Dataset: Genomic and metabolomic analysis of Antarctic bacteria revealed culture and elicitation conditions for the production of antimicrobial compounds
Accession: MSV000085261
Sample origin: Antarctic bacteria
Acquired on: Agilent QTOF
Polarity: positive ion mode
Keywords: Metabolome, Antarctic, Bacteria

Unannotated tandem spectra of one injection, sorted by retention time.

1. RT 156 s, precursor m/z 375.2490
mz_values = np.array([87.0363, 97.0901, 257.2165, 299.2244, 335.2655])
intensity_values = np.array([999, 309, 875, 331, 267])

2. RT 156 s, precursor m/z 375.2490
mz_values = np.array([57.0656, 71.0776, 83.0790, 87.0377, 88.0404, 89.0520, 111.0737, 121.0923, 171.0704, 187.1379, 209.1143, 209.1693, 261.1441, 292.1956, 293.2077])
intensity_values = np.array([999, 896, 100, 78, 60, 219, 412, 317, 121, 91, 81, 107, 82, 408, 184])

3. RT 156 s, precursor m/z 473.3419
mz_values = np.array([69.0642, 71.0785, 74.0425, 85.0920, 89.0511, 107.0416, 121.0603, 133.0774, 181.1138, 195.0871, 253.1926, 262.2084, 265.1532, 287.1816, 315.1743, 316.1750, 357.1917, 363.1593, 364.1632, 371.1030, 419.2136, 455.3781])
intensity_values = np.array([627, 704, 621, 190, 760, 265, 188, 536, 530, 240, 203, 226, 319, 182, 729, 999, 147, 220, 340, 182, 604, 116])

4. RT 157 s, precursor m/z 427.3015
mz_values = np.array([71.0825, 89.0562, 165.0907, 271.1463, 272.1659, 289.0954, 341.0108, 427.3033])
intensity_values = np.array([13, 48, 21, 39, 6, 9, 6, 999])

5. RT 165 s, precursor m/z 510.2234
mz_values = np.array([103.0712, 358.2608, 359.3489, 379.2793, 403.9110, 496.3399, 507.4621, 510.2277])
intensity_values = np.array([108, 26, 84, 39, 19, 23, 9, 999])

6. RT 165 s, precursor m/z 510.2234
mz_values = np.array([85.0677, 101.0212, 107.0470, 186.0832, 284.9858, 289.1792, 436.1488])
intensity_values = np.array([514, 302, 303, 556, 999, 339, 273])

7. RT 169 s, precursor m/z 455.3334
mz_values = np.array([455.2752, 455.3354])
intensity_values = np.array([5, 999])

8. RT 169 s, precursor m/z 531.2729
mz_values = np.array([119.0849, 120.0874, 133.0665, 133.1028, 134.0653, 177.0859, 187.1128, 235.1449, 253.1560, 254.1651, 261.2239, 280.1251, 307.1138, 397.1996, 397.3093, 398.1983, 411.1911, 412.1685, 448.7583, 487.2693, 531.2726])
intensity_values = np.array([487, 89, 155, 21, 39, 53, 26, 97, 26, 29, 54, 18, 59, 60, 25, 19, 24, 56, 25, 16, 999])

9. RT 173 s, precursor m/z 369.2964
mz_values = np.array([327.2345, 369.2966])
intensity_values = np.array([27, 999])

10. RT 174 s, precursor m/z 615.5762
mz_values = np.array([86.0464, 207.2010, 279.1244, 372.2303, 530.4272, 575.2379, 601.4005, 613.5013, 615.5776])
intensity_values = np.array([8, 13, 29, 24, 23, 14, 6, 7, 999])

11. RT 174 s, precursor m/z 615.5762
mz_values = np.array([59.0472, 84.0889, 163.1137, 191.0633, 209.0718, 263.0546, 278.2008, 303.2213, 313.2439, 363.1299, 376.2503, 378.8160, 380.9861, 391.3139, 406.3394, 481.3654, 560.3585, 583.4155, 590.3428, 594.3657, 611.8065, 615.5776])
intensity_values = np.array([28, 15, 23, 7, 33, 8, 10, 11, 31, 14, 10, 6, 12, 7, 24, 10, 7, 11, 7, 10, 7, 999])

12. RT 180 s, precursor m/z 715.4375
mz_values = np.array([277.9333, 447.1231, 469.3174, 683.4419, 715.4433])
intensity_values = np.array([6, 11, 7, 6, 999])

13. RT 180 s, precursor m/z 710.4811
mz_values = np.array([107.0823, 123.0805, 125.0966, 138.0537, 171.1006, 252.1649, 265.1922, 285.1886, 363.2459, 393.2611, 405.2542, 423.2955, 433.3015, 447.3030, 473.3140, 523.8110, 645.4254, 661.4330, 662.4289, 663.4599, 707.1580, 710.4868])
intensity_values = np.array([31, 31, 57, 17, 31, 28, 10, 18, 46, 50, 35, 41, 9, 71, 34, 21, 31, 71, 61, 27, 25, 999])

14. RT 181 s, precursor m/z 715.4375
mz_values = np.array([81.0239, 317.2358, 627.0986, 671.4466, 701.4141, 711.2211, 712.9988, 715.4417])
intensity_values = np.array([7, 5, 6, 14, 14, 7, 5, 999])

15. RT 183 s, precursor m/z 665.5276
mz_values = np.array([87.0447, 287.1820, 295.1726, 399.8978, 418.9195, 437.2635, 500.2390, 529.8220, 597.4813, 601.1774, 634.4732, 649.3590, 650.5749, 665.5357])
intensity_values = np.array([29, 87, 103, 7, 23, 24, 74, 12, 12, 30, 24, 60, 8, 999])

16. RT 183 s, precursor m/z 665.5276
mz_values = np.array([81.0358, 87.0417, 115.0731, 117.0940, 180.0669, 281.1361, 287.1720, 298.7300, 374.9840, 409.2660, 409.3080, 432.2210, 435.2326, 436.2271, 437.2452, 462.9348, 531.9780, 554.3134, 609.3828, 627.5423, 638.1192, 665.5275])
intensity_values = np.array([61, 65, 145, 58, 29, 68, 15, 34, 56, 17, 25, 45, 32, 104, 137, 34, 45, 54, 40, 44, 66, 999])

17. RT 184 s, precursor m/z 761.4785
mz_values = np.array([664.1982, 761.4841])
intensity_values = np.array([7, 999])

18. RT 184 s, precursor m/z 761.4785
mz_values = np.array([384.3568, 761.4827])
intensity_values = np.array([7, 999])

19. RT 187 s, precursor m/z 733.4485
mz_values = np.array([472.3330, 549.6920, 659.8490, 729.6495, 730.4037, 733.4529])
intensity_values = np.array([8, 10, 15, 7, 10, 999])

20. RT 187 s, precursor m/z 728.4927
mz_values = np.array([313.2076, 317.2286, 353.2203, 448.3129, 545.2115, 661.4372, 662.4318, 680.4361, 681.4414, 712.9337, 713.4926, 724.4509, 724.9245, 728.4932])
intensity_values = np.array([18, 43, 39, 12, 68, 46, 17, 25, 71, 16, 42, 11, 6, 999])

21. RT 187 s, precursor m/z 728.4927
mz_values = np.array([153.0856, 199.1481, 223.1294, 239.1562, 299.1953, 354.2316, 375.2464, 393.1643, 393.2599, 405.2667, 411.2684, 415.3033, 417.2152, 431.2798, 447.3049, 644.4248, 661.4236, 662.4324, 679.4436, 680.4416, 714.5597, 728.4997])
intensity_values = np.array([311, 290, 194, 246, 199, 187, 299, 283, 176, 318, 175, 197, 220, 352, 181, 187, 672, 614, 353, 369, 170, 999])

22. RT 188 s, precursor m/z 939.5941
mz_values = np.array([579.3904, 934.3826, 934.9746, 935.4954, 937.9586, 939.5923])
intensity_values = np.array([14, 22, 11, 21, 18, 999])

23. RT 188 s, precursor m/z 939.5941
mz_values = np.array([59.0478, 567.8214, 657.4817, 658.0813, 939.5945])
intensity_values = np.array([25, 15, 58, 10, 999])

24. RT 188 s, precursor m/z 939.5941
mz_values = np.array([146.0202, 219.1814, 278.1680, 303.1316, 356.0746, 657.4575, 658.4866, 659.4774, 659.6194, 662.4282, 686.5936, 819.5865, 927.3993, 934.6786, 939.6007])
intensity_values = np.array([62, 69, 24, 39, 48, 59, 25, 18, 7, 21, 45, 14, 41, 20, 999])

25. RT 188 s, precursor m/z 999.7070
mz_values = np.array([124.1132, 143.0600, 269.8114, 764.8818, 866.8497, 955.5350, 993.3145, 993.6357, 999.7119])
intensity_values = np.array([9, 5, 8, 11, 6, 6, 7, 6, 999])

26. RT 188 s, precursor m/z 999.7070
mz_values = np.array([119.0829, 213.7935, 314.7099, 564.9822, 619.4019, 631.3366, 667.1792, 739.5273, 776.0976, 841.6285, 949.6541, 970.5483, 995.1736, 995.4272, 999.7081])
intensity_values = np.array([9, 5, 9, 6, 9, 5, 9, 7, 6, 6, 5, 15, 7, 6, 999])

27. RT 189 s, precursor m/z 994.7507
mz_values = np.array([123.0789, 125.0908, 127.0698, 185.1169, 229.1516, 331.2211, 335.2239, 381.3291, 429.2885, 443.3099, 453.2833, 653.4480, 671.4468, 672.4634, 699.5557, 700.5367, 909.6765, 910.6754, 927.6909, 928.6877, 929.7002, 994.7570])
intensity_values = np.array([47, 31, 35, 37, 38, 46, 37, 36, 35, 32, 31, 52, 124, 44, 36, 36, 77, 35, 146, 69, 58, 999])

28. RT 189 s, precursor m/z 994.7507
mz_values = np.array([107.0857, 125.0956, 149.0953, 185.1166, 186.1204, 229.1390, 237.1458, 247.1682, 263.1649, 319.2220, 331.2325, 332.2231, 335.2177, 425.3091, 635.4312, 653.4406, 654.4443, 671.4537, 672.4500, 699.5529, 910.6741, 927.6875])
intensity_values = np.array([96, 777, 117, 999, 204, 108, 151, 118, 106, 111, 130, 119, 154, 108, 96, 267, 166, 236, 180, 212, 148, 142])

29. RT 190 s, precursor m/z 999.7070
mz_values = np.array([132.1072, 231.1043, 325.0807, 916.6051, 983.4471, 996.7296, 997.1808, 998.0455, 999.7117])
intensity_values = np.array([9, 6, 8, 8, 22, 5, 6, 10, 999])

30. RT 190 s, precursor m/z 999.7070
mz_values = np.array([120.0454, 214.0725, 354.3585, 357.0650, 580.8978, 740.5632, 900.0035, 950.7296, 994.4112, 999.7127])
intensity_values = np.array([14, 15, 15, 11, 8, 5, 5, 8, 7, 999])

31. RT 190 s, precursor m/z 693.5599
mz_values = np.array([129.0574, 277.1432, 435.2286, 436.2452, 436.6700, 437.2554, 501.3662, 563.5615, 653.4357, 655.2920, 673.5718, 689.8911, 691.6404, 693.5648])
intensity_values = np.array([10, 13, 7, 48, 6, 21, 36, 21, 50, 8, 7, 8, 7, 999])

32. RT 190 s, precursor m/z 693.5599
mz_values = np.array([87.0418, 119.0864, 333.2422, 349.2351, 381.1986, 385.2869, 385.3045, 408.2515, 435.2314, 435.2988, 436.2379, 437.2429, 438.2336, 439.3911, 444.3116, 461.3322, 479.3474, 519.3536, 560.8653, 653.4375, 654.4471, 693.5643])
intensity_values = np.array([22, 122, 13, 17, 19, 39, 27, 28, 23, 12, 125, 83, 17, 16, 15, 17, 20, 13, 44, 16, 51, 999])

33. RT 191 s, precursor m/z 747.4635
mz_values = np.array([729.4581, 747.4693])
intensity_values = np.array([9, 999])

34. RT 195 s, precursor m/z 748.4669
mz_values = np.array([87.0430, 229.1367, 243.9412, 463.3676, 681.4114, 704.4763, 709.3847, 709.9357, 710.3757, 711.3945, 730.4772, 730.9814, 731.5110, 748.4724])
intensity_values = np.array([30, 36, 57, 42, 8, 13, 173, 14, 37, 29, 26, 6, 10, 999])

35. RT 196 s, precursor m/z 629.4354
mz_values = np.array([139.0721, 139.1476, 232.2012, 317.1648, 324.3197, 342.3608, 625.3953, 627.0220, 629.4388])
intensity_values = np.array([29, 24, 84, 47, 24, 29, 15, 9, 999])

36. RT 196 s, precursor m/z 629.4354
mz_values = np.array([57.0674, 175.1067, 251.1365, 318.1791, 341.3122, 412.3774, 422.8421, 476.2038, 573.3782, 574.3730, 595.4380, 613.4763, 614.4544, 629.4377])
intensity_values = np.array([68, 60, 51, 15, 57, 8, 10, 8, 69, 19, 55, 17, 23, 999])

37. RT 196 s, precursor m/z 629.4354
mz_values = np.array([67.0519, 71.0836, 85.0653, 93.0687, 97.1032, 145.1032, 183.9824, 193.1195, 237.1053, 261.1090, 305.1039, 317.1747, 318.1774, 346.2461, 357.2570, 373.2002, 374.2006, 374.2977, 573.3680, 574.3606, 574.3924, 629.4358])
intensity_values = np.array([319, 188, 106, 248, 136, 199, 184, 113, 207, 500, 104, 515, 320, 152, 191, 224, 163, 181, 267, 247, 138, 999])

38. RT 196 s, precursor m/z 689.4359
mz_values = np.array([85.0271, 121.0611, 134.0978, 179.1009, 189.1667, 249.1834, 305.1461, 315.1580, 322.2247, 381.3047, 419.2094, 429.2799, 433.2026, 435.2390, 436.2363, 462.2654, 484.0912, 549.2220, 634.4293, 648.4409, 649.4086, 689.4432])
intensity_values = np.array([290, 309, 235, 266, 454, 279, 133, 190, 216, 583, 116, 188, 237, 678, 184, 221, 170, 106, 181, 109, 132, 999])

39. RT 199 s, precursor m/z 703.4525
mz_values = np.array([334.1886, 703.4583])
intensity_values = np.array([5, 999])

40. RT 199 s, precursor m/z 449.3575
mz_values = np.array([265.1742, 307.8882, 432.4089, 434.4247, 449.3594])
intensity_values = np.array([76, 18, 43, 27, 999])

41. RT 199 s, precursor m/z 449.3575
mz_values = np.array([89.0589, 107.9636, 151.0970, 165.1243, 256.2701, 339.2391, 344.0123, 449.3554])
intensity_values = np.array([70, 31, 240, 103, 90, 52, 107, 999])

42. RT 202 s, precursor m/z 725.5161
mz_values = np.array([61.0364, 85.0990, 110.0626, 128.0426, 133.1076, 147.0750, 249.2013, 299.2586, 445.3279, 483.2915, 641.4269, 659.4500, 660.4462, 677.4628, 725.5188])
intensity_values = np.array([6, 7, 6, 6, 7, 6, 5, 7, 9, 26, 9, 22, 23, 8, 999])

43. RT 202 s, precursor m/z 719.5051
mz_values = np.array([300.2566, 356.0620, 361.1743, 435.2437, 435.6508, 436.2284, 542.3315, 542.4845, 719.5042])
intensity_values = np.array([100, 13, 43, 197, 14, 12, 18, 10, 999])

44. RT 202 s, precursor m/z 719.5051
mz_values = np.array([59.0607, 299.2616, 300.2579, 327.8728, 380.1774, 383.3259, 435.2338, 436.2373, 438.3325, 459.2406, 498.3606, 506.1017, 523.4626, 524.4807, 658.8188, 719.5015])
intensity_values = np.array([29, 198, 166, 24, 35, 39, 583, 155, 42, 14, 17, 16, 36, 84, 23, 999])

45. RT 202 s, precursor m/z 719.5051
mz_values = np.array([201.0955, 213.1358, 271.1192, 299.2494, 299.2694, 365.2395, 379.1708, 435.2322, 436.2390, 436.5195, 437.2540, 453.2326, 453.2659, 523.2335, 523.4713, 719.5073])
intensity_values = np.array([45, 34, 28, 97, 87, 41, 26, 999, 153, 23, 89, 21, 50, 25, 21, 62])

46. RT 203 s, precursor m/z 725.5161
mz_values = np.array([299.2561, 483.2849, 563.2087, 563.2669, 590.9829, 725.5161])
intensity_values = np.array([29, 31, 29, 22, 16, 999])

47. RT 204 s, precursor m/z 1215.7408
mz_values = np.array([87.0443, 308.8925, 399.9740, 1209.8118, 1210.7380, 1215.7476])
intensity_values = np.array([12, 15, 6, 6, 6, 999])

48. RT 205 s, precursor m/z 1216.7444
mz_values = np.array([295.0977, 1081.8112, 1209.2576, 1216.7522])
intensity_values = np.array([46, 30, 12, 999])

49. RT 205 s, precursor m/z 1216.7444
mz_values = np.array([81.0292, 87.0439, 88.0474, 101.0952, 201.1295, 203.1253, 221.0865, 222.0878, 223.0925, 229.1345, 233.1833, 262.1642, 281.0408, 295.1060, 319.2101, 321.2262, 369.1212, 469.9139, 521.0527, 611.3800, 824.5640, 1216.7527])
intensity_values = np.array([140, 473, 62, 42, 53, 81, 67, 55, 100, 113, 54, 37, 77, 97, 75, 40, 37, 53, 43, 36, 86, 999])

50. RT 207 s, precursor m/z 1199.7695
mz_values = np.array([73.0467, 99.0799, 147.0650, 207.0280, 219.1851, 221.0831, 271.2221, 281.0473, 281.0619, 295.0999, 341.0275, 355.0727, 369.1192, 429.0873, 459.1749, 459.2433, 503.1010, 504.1073, 508.0973, 537.3499, 651.1318, 1199.7673])
intensity_values = np.array([45, 41, 48, 36, 33, 121, 55, 77, 65, 61, 51, 175, 69, 122, 107, 29, 93, 47, 39, 33, 42, 999])

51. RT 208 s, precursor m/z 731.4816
mz_values = np.array([60.0506, 87.0429, 99.0831, 125.1294, 127.1508, 198.1177, 203.1299, 226.9514, 228.1680, 327.2218, 376.7259, 436.3648, 475.3730, 480.3029, 497.2593, 529.8599, 624.4349, 669.4309, 699.6110, 699.9929, 703.4094, 731.4772])
intensity_values = np.array([422, 191, 237, 524, 89, 122, 392, 147, 265, 282, 135, 91, 311, 221, 236, 355, 89, 130, 120, 235, 117, 999])

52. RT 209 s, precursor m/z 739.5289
mz_values = np.array([95.0846, 121.1020, 282.0506, 283.0388, 341.2850, 504.1213, 605.8869, 737.0756, 739.5330])
intensity_values = np.array([13, 12, 11, 8, 7, 15, 5, 6, 999])

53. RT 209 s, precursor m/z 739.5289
mz_values = np.array([57.0737, 81.0282, 81.0694, 147.0625, 148.0659, 189.1253, 226.9480, 239.2366, 283.0482, 283.2562, 409.4138, 429.0839, 483.2906, 484.2820, 564.0873, 585.3812, 675.4401, 696.4103, 709.4382, 718.3275, 724.5419, 739.5318])
intensity_values = np.array([8, 11, 14, 9, 21, 16, 6, 7, 7, 6, 9, 10, 37, 6, 13, 6, 13, 16, 12, 6, 8, 999])

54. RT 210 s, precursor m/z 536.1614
mz_values = np.array([265.9656, 280.9436, 281.0550, 281.2962, 282.0437, 300.3126, 322.2127, 326.9659, 327.9546, 341.0063, 415.0442, 450.9759, 492.4659, 503.0950, 506.1182, 519.1395, 520.1404, 520.1603, 521.1288, 521.1490, 522.1429, 536.1644])
intensity_values = np.array([127, 92, 999, 248, 219, 151, 157, 146, 80, 113, 257, 83, 108, 176, 73, 478, 421, 339, 118, 129, 95, 942])

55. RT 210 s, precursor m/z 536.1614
mz_values = np.array([73.0447, 147.0648, 149.0630, 221.0944, 222.0809, 226.9463, 265.9583, 281.0485, 281.2997, 282.0514, 283.0438, 284.0413, 299.3021, 341.0132, 342.0159, 355.0685, 415.0418, 416.0303, 417.0233, 503.1068, 503.2826, 521.1247])
intensity_values = np.array([117, 272, 199, 125, 207, 153, 136, 999, 151, 82, 180, 200, 277, 116, 79, 166, 267, 92, 97, 216, 98, 100])

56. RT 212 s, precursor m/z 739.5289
mz_values = np.array([88.0474, 165.0892, 265.9608, 281.0633, 282.8578, 283.2661, 355.0521, 429.0864, 430.0836, 461.3443, 503.1007, 503.1270, 504.1255, 505.1058, 593.5892, 604.8992, 605.8782, 612.4241, 715.9656, 718.4293, 737.2445, 739.5332])
intensity_values = np.array([64, 28, 33, 41, 11, 110, 57, 24, 162, 49, 86, 30, 27, 66, 28, 89, 49, 51, 35, 30, 28, 999])

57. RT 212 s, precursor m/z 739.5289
mz_values = np.array([71.0850, 87.0416, 91.0407, 97.0992, 109.0992, 111.1167, 135.1136, 147.0663, 149.0431, 183.0609, 185.1129, 247.2031, 265.1742, 283.2622, 284.2729, 291.2274, 357.2299, 389.2758, 483.2871, 497.2994, 498.2995, 739.5262])
intensity_values = np.array([38, 71, 106, 46, 54, 40, 41, 44, 55, 42, 34, 78, 50, 999, 113, 41, 38, 40, 46, 81, 49, 167])

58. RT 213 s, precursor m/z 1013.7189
mz_values = np.array([88.0525, 184.1406, 314.7891, 449.7213, 475.4198, 536.0247, 568.0682, 741.8524, 763.8819, 960.6389, 1013.7275])
intensity_values = np.array([29, 5, 7, 15, 9, 19, 5, 7, 6, 6, 999])

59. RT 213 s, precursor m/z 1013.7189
mz_values = np.array([58.0652, 285.2309, 354.9110, 643.9144, 644.3455, 728.4103, 729.4224, 730.3969, 764.0444, 774.5172, 798.6184, 858.1382, 881.1517, 905.4376, 967.1871, 975.8095, 992.9831, 1008.0641, 1011.1747, 1013.7227])
intensity_values = np.array([11, 9, 8, 19, 27, 19, 13, 19, 6, 7, 6, 8, 9, 16, 5, 12, 13, 18, 8, 999])

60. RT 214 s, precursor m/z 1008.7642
mz_values = np.array([126.1014, 149.0937, 167.1082, 185.1170, 295.1861, 311.1579, 319.2328, 443.2992, 451.3504, 621.4044, 653.4613, 671.4421, 672.6135, 699.5496, 703.4570, 727.4291, 923.6893, 924.7357, 941.6997, 942.6981, 1002.4193, 1008.7698])
intensity_values = np.array([11, 35, 32, 16, 23, 30, 18, 39, 12, 14, 15, 45, 24, 21, 11, 14, 24, 21, 53, 48, 10, 999])

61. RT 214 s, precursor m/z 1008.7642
mz_values = np.array([97.0975, 125.0939, 135.0816, 185.1138, 339.2144, 356.3256, 463.3112, 529.3661, 653.4556, 671.4454, 672.4597, 713.5681, 727.4053, 896.6984, 923.6792, 924.6750, 926.7035, 941.7163, 941.7639, 942.7073, 943.7311, 1008.7680])
intensity_values = np.array([62, 98, 66, 63, 53, 62, 63, 69, 78, 138, 61, 70, 94, 62, 67, 70, 55, 213, 53, 82, 65, 999])

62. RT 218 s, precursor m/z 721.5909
mz_values = np.array([284.7047, 590.4778, 652.7888, 718.9477, 719.8658, 721.5922])
intensity_values = np.array([27, 6, 6, 11, 6, 999])

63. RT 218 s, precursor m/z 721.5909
mz_values = np.array([87.0411, 147.0628, 271.1468, 313.2636, 329.2479, 334.2263, 341.0117, 455.3153, 563.3801, 565.2906, 679.9490, 705.5486, 721.5925])
intensity_values = np.array([22, 24, 10, 24, 6, 6, 8, 24, 8, 21, 5, 6, 999])
